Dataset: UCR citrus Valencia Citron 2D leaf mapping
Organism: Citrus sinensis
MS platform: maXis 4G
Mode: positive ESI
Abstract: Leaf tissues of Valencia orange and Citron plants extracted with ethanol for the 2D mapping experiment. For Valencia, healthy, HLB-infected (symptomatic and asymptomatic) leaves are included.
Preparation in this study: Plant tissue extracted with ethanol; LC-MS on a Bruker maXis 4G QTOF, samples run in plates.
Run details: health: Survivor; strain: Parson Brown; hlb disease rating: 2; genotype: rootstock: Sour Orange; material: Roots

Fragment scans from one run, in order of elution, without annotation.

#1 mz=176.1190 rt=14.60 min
# Mass	int
118.0673	67
121.0896	73
135.0565	40
135.0958	83
147.0797	70
158.0743	87
160.0995	73
174.0851	57
176.1161	1000

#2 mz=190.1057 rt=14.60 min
# Mass	int
82.0619	443
132.0777	404
133.0660	481
147.9162	443
148.1175	500
149.0739	539
150.0592	385
151.1142	539
161.1014	731
172.0827	443
173.1069	1000
174.0762	596
175.0822	404
176.1125	769

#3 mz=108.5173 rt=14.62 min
# Mass	int
86.5052	750
97.0063	1000

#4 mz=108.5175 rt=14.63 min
# Mass	int
89.9492	1000
98.0111	694

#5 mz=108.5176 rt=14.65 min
# Mass	int
95.0081	45
96.0067	145
97.0085	247
98.0133	1000
98.9397	47
100.0146	58
106.0149	155
107.0154	192

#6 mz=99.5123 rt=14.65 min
# Mass	int
87.0032	46
88.0031	187
97.0096	1000
98.0103	61

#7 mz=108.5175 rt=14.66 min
# Mass	int
86.0066	46
87.0039	761
95.0118	45
96.0100	602
97.0072	83
98.0127	1000
100.0137	41
106.0143	86
107.0170	154

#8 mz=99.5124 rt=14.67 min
# Mass	int
79.0010	56
87.0054	105
88.0044	407
96.0096	73
97.0098	1000
98.0063	126

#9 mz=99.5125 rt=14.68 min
# Mass	int
74.9379	42
87.0047	113
88.0039	354
88.0227	61
90.9474	45
96.0100	181
97.0096	1000
98.0073	79

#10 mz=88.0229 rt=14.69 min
# Mass	int
77.9986	1000

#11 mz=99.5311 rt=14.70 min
# Mass	int
77.9998	42
87.0043	1000
87.0999	54
88.0044	336
88.0221	250
89.0011	45
95.0097	48
96.0089	595
97.0097	437
97.0278	232
98.0073	166

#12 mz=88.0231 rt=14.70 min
# Mass	int
77.9984	742
78.9996	806
86.0076	806
88.0238	1000

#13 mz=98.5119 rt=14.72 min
# Mass	int
77.9716	47
78.0022	53
86.0060	70
87.0040	1000
88.0036	44
88.0256	63
95.9811	49
96.0091	851
97.0091	297

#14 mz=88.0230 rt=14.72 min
# Mass	int
77.9974	875
80.0353	750
82.9961	1000
86.0055	750

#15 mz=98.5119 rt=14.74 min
# Mass	int
77.9982	76
87.0039	1000
95.0149	53
96.0096	881

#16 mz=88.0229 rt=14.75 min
# Mass	int
77.0007	245
77.9985	316
86.0071	1000

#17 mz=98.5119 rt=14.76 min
# Mass	int
77.9993	97
86.0049	48
87.0041	1000
90.9456	54
95.0098	113
96.0088	929

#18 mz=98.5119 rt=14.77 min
# Mass	int
77.9994	85
86.0046	43
87.0040	1000
88.0019	54
90.9472	62
95.0126	63
96.0090	780
97.0100	69

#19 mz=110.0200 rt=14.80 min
# Mass	int
77.9981	80
86.0071	90
87.0038	1000
96.0093	787
97.0105	52
98.0142	65
99.0129	198
105.0146	116
110.0197	152

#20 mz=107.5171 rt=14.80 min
# Mass	int
86.0063	1000
88.0218	371
89.9651	151
95.0115	799
96.0094	189
97.0103	138
97.0305	182
97.9126	101
104.0143	195

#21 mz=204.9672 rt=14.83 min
# Mass	int
128.9461	106
144.9909	101
152.0273	205
160.0170	404
161.0363	117
169.0240	174
170.0443	158
172.0294	344
178.0591	218
179.0424	153
183.0325	337
185.0604	254
190.0677	132
192.0398	1000

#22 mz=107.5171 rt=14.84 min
# Mass	int
87.0052	522
88.9530	101
89.0125	239
95.0113	1000
96.9718	132
97.0052	170
97.0304	132
99.0094	126
104.0141	164
105.0735	239
106.0075	195

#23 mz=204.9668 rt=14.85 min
# Mass	int
114.9714	184
132.9931	165
146.9627	192
160.0158	1000
169.0214	247
172.0262	878
175.0415	184
178.0216	196
178.0542	180
181.9469	180
183.0367	192
185.0586	310
187.0360	200
192.0381	910

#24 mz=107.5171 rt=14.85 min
# Mass	int
86.0060	1000
95.0111	853
95.0329	123
96.0057	104
97.0080	95
104.0170	137
105.0124	147

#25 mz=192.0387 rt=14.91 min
# Mass	int
115.0555	184
142.0334	200
145.0184	184
151.0385	195
160.0181	351
168.9223	216
172.0262	324
174.0433	216
175.0370	249
176.9594	211
185.0580	330
186.9475	184
189.0565	270
192.0387	1000

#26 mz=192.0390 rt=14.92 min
# Mass	int
123.9641	270
125.0019	316
145.0067	191
148.9609	257
148.9989	191
155.9590	250
160.0165	474
168.9248	276
168.9583	263
173.0636	322
178.0316	197
184.0457	191
186.9369	421
192.0369	1000

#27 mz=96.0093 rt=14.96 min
# Mass	int
87.0051	1000
90.9456	44
94.0614	56
96.0098	760

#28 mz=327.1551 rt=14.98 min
# Mass	int
105.0281	112
172.0888	106
198.0676	122
204.8789	119
209.0631	102
213.0532	254
241.0520	234
241.0881	125
259.0968	125
263.9043	238
264.9063	119
271.0951	139
272.1016	125
327.1573	1000

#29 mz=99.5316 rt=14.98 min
# Mass	int
77.9977	104
86.0071	82
87.0033	1000
88.0227	83
90.9458	75
95.0124	80
96.0094	786
97.0082	57
98.0068	56

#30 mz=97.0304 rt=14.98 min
# Mass	int
77.9982	62
86.0061	124
87.0044	1000
88.0026	95
88.9518	98
90.9477	333
97.0290	100

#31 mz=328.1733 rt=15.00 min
# Mass	int
152.0608	456
153.0706	287
155.0453	316
197.8904	346
227.0705	382
239.0731	390
241.0496	750
255.0650	279
256.0779	588
263.9060	1000
271.0963	412
281.9124	463
282.8820	279
303.8959	478

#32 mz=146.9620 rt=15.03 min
# Mass	int
78.9976	224
97.0076	250
104.0086	201
114.9716	316
121.9656	615
122.0198	1000
122.9702	135
123.9636	271
124.0162	230
125.0025	126
128.9516	586
130.0083	541
132.0047	152
146.9630	345
